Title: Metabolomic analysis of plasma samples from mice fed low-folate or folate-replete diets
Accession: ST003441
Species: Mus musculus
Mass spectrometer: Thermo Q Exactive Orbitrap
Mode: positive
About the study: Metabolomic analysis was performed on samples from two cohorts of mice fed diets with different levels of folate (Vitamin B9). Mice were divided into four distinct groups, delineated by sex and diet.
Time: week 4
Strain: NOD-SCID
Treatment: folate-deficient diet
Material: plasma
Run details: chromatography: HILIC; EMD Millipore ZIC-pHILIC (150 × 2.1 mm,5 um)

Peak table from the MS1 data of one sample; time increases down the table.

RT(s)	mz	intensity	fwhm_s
90	576.501	2.4e5	5
91	625.518	5.6e5	5
91	859.530	4.9e5	5
91	601.519	4.4e5	6
91	575.503	3.9e5	10
91	603.535	3.4e5	8
91	98.373	3.0e5	7
92	766.536	6.1e5	20
92	701.510	4.6e5	8
92	731.031	4.1e5	12
92	100.265	3.0e5	5
92	100.264	1.7e5	5
92	623.502	1.6e5	5
93	643.468	6.8e5	6
93	791.576	4.7e5	14
93	880.553	4.0e5	7
93	818.567	3.8e5	17
93	431.384	3.2e5	8
94	752.560	8.3e5	15
94	92.508	8.3e5	16
94	610.183	6.6e5	8
94	430.380	5.8e5	20
94	496.421	5.2e5	8
94	782.084	4.7e5	10
94	790.537	4.5e5	13
94	502.341	4.4e5	13
94	658.291	4.4e5	9
94	654.332	4.1e5	8
94	676.301	4.0e5	8
94	90.289	4.0e5	13
94	750.541	3.6e5	12
94	89.394	3.2e5	10
94	92.284	3.1e5	9
94	585.426	3.0e5	7
94	92.619	2.7e5	12
94	880.585	2.5e5	6
96	828.552	9.8e5	9
96	795.607	8.8e5	25
96	684.201	8.8e5	15
96	84.060	7.3e5	12
96	882.584	6.9e5	10
96	84.282	6.0e5	18
96	769.556	5.9e5	21
96	740.522	5.6e5	13
96	672.489	5.2e5	7
96	584.473	2.5e5	8
97	778.536	7.9e5	12
97	861.615	7.4e5	8
97	674.286	5.7e5	8
97	611.184	4.7e5	8
97	92.620	4.4e5	13
97	784.506	3.6e5	10
97	964.711	3.5e5	10
97	86.839	3.3e5	14
97	848.615	3.2e5	9
97	201.641	3.2e5	12
97	209.154	3.2e5	13
97	92.283	2.5e5	10
98	746.567	9.6e5	24
98	89.953	8.1e5	10
98	754.537	7.6e5	12
98	806.489	7.1e5	14
98	790.573	7.1e5	20
98	792.551	7.0e5	21
98	86.727	6.3e5	10
98	748.526	4.8e5	14
98	510.437	4.6e5	14
98	741.525	4.4e5	8
98	140.011	4.1e5	16
98	759.221	4.0e5	10
98	297.082	4.0e5	8
98	429.373	4.0e5	6
98	371.101	3.7e5	8
98	791.616	3.3e5	9
98	447.347	3.0e5	18
98	195.641	3.0e5	13
99	818.604	9.5e5	10
99	92.844	8.7e5	17
99	312.326	8.5e5	17
99	678.468	8.2e5	14
99	608.463	7.8e5	18
99	226.180	7.0e5	15
99	491.374	5.8e5	10
99	542.338	5.5e5	6
99	92.731	5.1e5	38
99	244.191	4.9e5	13
99	863.633	4.9e5	7
99	87.173	4.9e5	15
99	816.637	4.1e5	13
99	424.363	3.6e5	15
100	768.551	9.6e5	14
100	189.641	6.2e5	20
100	799.601	5.6e5	18
100	634.540	4.5e5	20
100	540.447	4.5e5	9
100	512.416	3.6e5	11
100	284.294	3.5e5	11
100	408.368	3.5e5	9
100	482.405	3.3e5	10
100	92.507	3.3e5	12
101	860.611	9.5e5	16
101	758.475	8.6e5	15
101	89.953	7.7e5	10
101	796.617	6.8e5	26
101	767.576	5.9e5	22
101	571.687	5.8e5	18
101	87.622	5.5e5	18
101	468.389	5.3e5	16
101	90.176	4.7e5	18
101	556.442	3.8e5	13
101	117.070	3.6e5	13
101	394.352	3.2e5	9
102	327.008	8.9e5	14
102	421.317	8.4e5	7
102	862.628	8.1e5	24
102	650.438	7.8e5	17
102	392.254	7.7e5	10
102	824.614	7.2e5	25
102	279.159	6.8e5	15
102	90.064	6.2e5	22
102	636.555	5.1e5	25
102	758.220	5.1e5	10
102	814.685	5.0e5	14
102	759.129	4.7e5	8
102	90.401	3.6e5	15
102	84.731	3.6e5	11
102	78.174	2.5e5	9
104	315.174	8.9e5	16
104	746.604	7.9e5	24
104	321.242	7.1e5	18
104	303.232	6.9e5	7
104	245.226	5.7e5	10
104	622.407	5.4e5	11
104	277.216	5.2e5	9
104	223.063	4.5e5	13
104	198.185	3.1e5	11
104	189.892	2.7e5	15
105	527.661	9.6e5	19
105	769.591	8.7e5	28
105	329.005	8.7e5	14
105	745.557	8.7e5	21
105	766.573	8.6e5	16
105	512.986	8.6e5	22
105	346.168	8.3e5	10
105	557.011	7.9e5	17
105	826.498	7.5e5	10
105	171.138	7.1e5	13
105	820.619	6.0e5	22
105	287.237	6.0e5	15
105	804.487	5.3e5	15
105	822.634	4.3e5	9
105	449.348	4.0e5	6
106	453.368	8.0e5	18
106	782.472	7.5e5	24
106	254.248	7.3e5	15
106	305.247	7.0e5	15
106	742.574	6.6e5	16
106	760.961	6.4e5	21
106	98.984	5.5e5	16
106	297.242	5.1e5	14
106	87.622	4.9e5	29
106	299.258	3.8e5	11
106	281.247	3.7e5	10
107	299.139	7.2e5	16
107	278.248	6.6e5	14
107	542.671	6.4e5	13
107	536.372	6.2e5	29
107	166.026	4.5e5	14
108	811.666	7.6e5	44
108	804.988	6.7e5	10
108	566.323	6.7e5	11
108	550.320	4.6e5	6
109	189.148	7.6e5	9
109	483.634	6.3e5	14
109	782.974	6.2e5	15
109	84.506	4.8e5	36
109	524.692	4.2e5	15
110	716.434	8.5e5	24
112	253.143	4.6e5	13
112	131.091	4.0e5	16
112	282.271	3.8e5	9
113	158.154	9.5e5	10
113	606.369	9.2e5	23
113	80.049	8.0e5	15
113	594.376	7.6e5	18
113	97.101	7.3e5	8
113	544.297	6.6e5	16
113	192.138	5.0e5	8
113	101.096	4.8e5	14
113	170.096	4.3e5	13
113	87.623	3.0e5	13
113	130.587	2.8e5	16
114	508.376	9.1e5	16
114	520.027	6.7e5	23
114	496.399	6.2e5	5
114	130.084	6.1e5	22
114	521.303	5.9e5	17
114	562.343	5.7e5	25
114	812.668	3.9e5	9
115	496.052	9.2e5	15
